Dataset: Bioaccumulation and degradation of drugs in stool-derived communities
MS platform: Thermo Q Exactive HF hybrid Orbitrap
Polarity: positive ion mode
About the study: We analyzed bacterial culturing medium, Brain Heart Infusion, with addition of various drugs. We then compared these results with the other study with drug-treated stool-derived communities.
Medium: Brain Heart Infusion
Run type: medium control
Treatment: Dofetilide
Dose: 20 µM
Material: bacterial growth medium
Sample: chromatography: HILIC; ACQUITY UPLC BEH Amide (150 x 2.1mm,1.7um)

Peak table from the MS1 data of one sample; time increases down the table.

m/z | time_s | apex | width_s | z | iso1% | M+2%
131.118 | 44 | 3.9e5 | 2 | - | - | -
529.266 | 44 | 3.8e5 | 3 | - | - | -
127.087 | 44 | 3.7e5 | 2 | - | - | -
156.066 | 45 | 3.8e6 | 3 | - | - | -
174.076 | 45 | 1.9e6 | 3 | - | - | -
259.165 | 45 | 1.6e6 | 9 | - | - | -
288.134 | 45 | 8.4e5 | 3 | - | - | -
291.134 | 45 | 7.6e5 | 7 | - | - | -
196.058 | 45 | 7.3e5 | 2 | - | - | -
439.132 | 45 | 5.3e5 | 3 | - | - | -
75.100 | 45 | 4.4e5 | 13 | - | - | -
141.066 | 45 | 4.1e5 | 5 | - | - | -
125.079 | 45 | 3.8e5 | 3 | - | - | -
480.159 | 45 | 3.6e5 | 2 | - | - | -
184.986 | 45 | 3.7e6 | 18 | - | - | -
159.113 | 45 | 1.3e6 | 7 | - | - | -
210.076 | 45 | 3.5e5 | 4 | - | - | -
307.165 | 45 | 3.3e5 | 11 | - | - | -
183.989 | 46 | 1.1e6 | 14 | - | - | -
111.021 | 46 | 9.2e5 | 12 | - | - | -
317.030 | 46 | 9.0e5 | 5 | - | - | -
198.113 | 46 | 8.3e5 | 8 | - | - | -
212.092 | 46 | 7.3e5 | 5 | - | - | -
296.135 | 46 | 7.2e5 | 5 | - | - | -
103.956 | 46 | 3.6e5 | 5 | - | - | -
113.071 | 46 | 3.3e5 | 4 | - | - | -
169.076 | 46 | 4.2e6 | 4 | - | - | -
291.155 | 46 | 1.5e6 | 5 | - | - | -
139.988 | 46 | 1.2e6 | 20 | - | - | -
287.889 | 46 | 8.0e5 | 8 | - | - | -
247.108 | 46 | 7.6e5 | 4 | - | - | -
70.066 | 46 | 6.9e5 | 9 | - | - | -
252.123 | 46 | 5.7e5 | 5 | - | - | -
110.522 | 46 | 4.8e5 | 11 | - | - | -
345.079 | 46 | 3.8e5 | 3 | - | - | -
112.076 | 46 | 3.7e5 | 7 | - | - | -
266.150 | 46 | 3.6e5 | 12 | - | - | -
376.059 | 46 | 3.4e5 | 3 | - | - | -
227.154 | 46 | 4.1e6 | 6 | 1 | 15 | -
158.081 | 46 | 2.2e6 | 5 | - | - | -
358.057 | 46 | 7.3e5 | 5 | - | - | -
181.988 | 46 | 6.1e5 | 13 | - | - | -
227.996 | 46 | 3.6e5 | 2 | - | - | -
86.097 | 47 | 3.9e6 | 2 | - | - | -
176.092 | 47 | 2.3e6 | 3 | - | - | -
130.086 | 47 | 1.9e6 | 6 | 1 | 8 | -
328.916 | 47 | 1.4e6 | 8 | - | - | -
186.981 | 47 | 1.4e6 | 20 | - | - | -
261.145 | 47 | 8.5e5 | 8 | - | - | -
359.266 | 47 | 6.8e5 | 5 | - | - | -
184.097 | 47 | 6.0e5 | 5 | - | - | -
235.108 | 47 | 5.9e5 | 5 | - | - | -
269.113 | 47 | 5.7e5 | 4 | - | - | -
280.181 | 47 | 4.2e5 | 4 | - | - | -
473.116 | 47 | 3.4e5 | 5 | - | - | -
205.170 | 47 | 3.9e6 | 5 | 1 | 14 | -
98.512 | 47 | 2.8e6 | 22 | - | - | -
180.102 | 47 | 1.1e6 | 5 | - | - | -
200.996 | 47 | 9.2e5 | 13 | - | - | -
238.107 | 47 | 8.0e5 | 7 | - | - | -
327.155 | 47 | 7.4e5 | 7 | - | - | -
95.061 | 47 | 5.3e5 | 12 | - | - | -
226.012 | 47 | 4.7e5 | 10 | - | - | -
283.165 | 47 | 4.5e5 | 6 | - | - | -
111.056 | 47 | 4.3e5 | 5 | - | - | -
178.086 | 47 | 3.9e5 | 5 | - | - | -
339.155 | 47 | 3.3e5 | 6 | - | - | -
257.150 | 48 | 2.2e6 | 5 | - | - | -
159.969 | 48 | 1.8e6 | 15 | - | - | -
180.158 | 48 | 1.3e6 | 7 | - | - | -
321.070 | 48 | 1.2e6 | 5 | - | - | -
215.139 | 48 | 1.1e6 | 4 | - | - | -
210.113 | 48 | 8.4e5 | 5 | - | - | -
89.507 | 48 | 5.8e5 | 10 | - | - | -
140.996 | 48 | 5.4e5 | 15 | - | - | -
109.023 | 48 | 4.9e5 | 9 | - | - | -
293.148 | 48 | 4.2e5 | 4 | - | - | -
123.048 | 48 | 3.3e5 | 5 | - | - | -
138.995 | 48 | 2.8e6 | 15 | - | - | -
110.065 | 48 | 2.4e6 | 3 | 1 | 10 | -
437.117 | 48 | 1.8e6 | 3 | 1 | 21 | -
197.092 | 48 | 1.6e6 | 3 | - | - | -
113.964 | 48 | 1.6e6 | 28 | - | - | -
271.165 | 48 | 1.5e6 | 7 | - | - | -
168.113 | 48 | 1.4e6 | 5 | 1 | 11 | -
336.190 | 48 | 1.4e6 | 5 | - | - | -
97.969 | 48 | 1.2e6 | 15 | - | - | -
441.271 | 48 | 1.1e6 | 5 | 1 | 27 | -
211.127 | 48 | 1.1e6 | 7 | - | - | -
280.043 | 48 | 1.0e6 | 3 | - | - | -
493.266 | 48 | 1.0e6 | 4 | 1 | 21 | -
234.134 | 48 | 7.9e5 | 3 | - | - | -
279.133 | 48 | 7.5e5 | 7 | - | - | -
425.972 | 48 | 6.9e5 | 7 | - | - | -
194.104 | 48 | 6.6e5 | 4 | - | - | -
294.054 | 48 | 5.3e5 | 5 | - | - | -
236.053 | 48 | 5.1e5 | 3 | - | - | -
246.134 | 48 | 4.5e5 | 6 | - | - | -
335.033 | 48 | 4.4e5 | 7 | - | - | -
455.287 | 48 | 4.3e5 | 15 | - | - | -
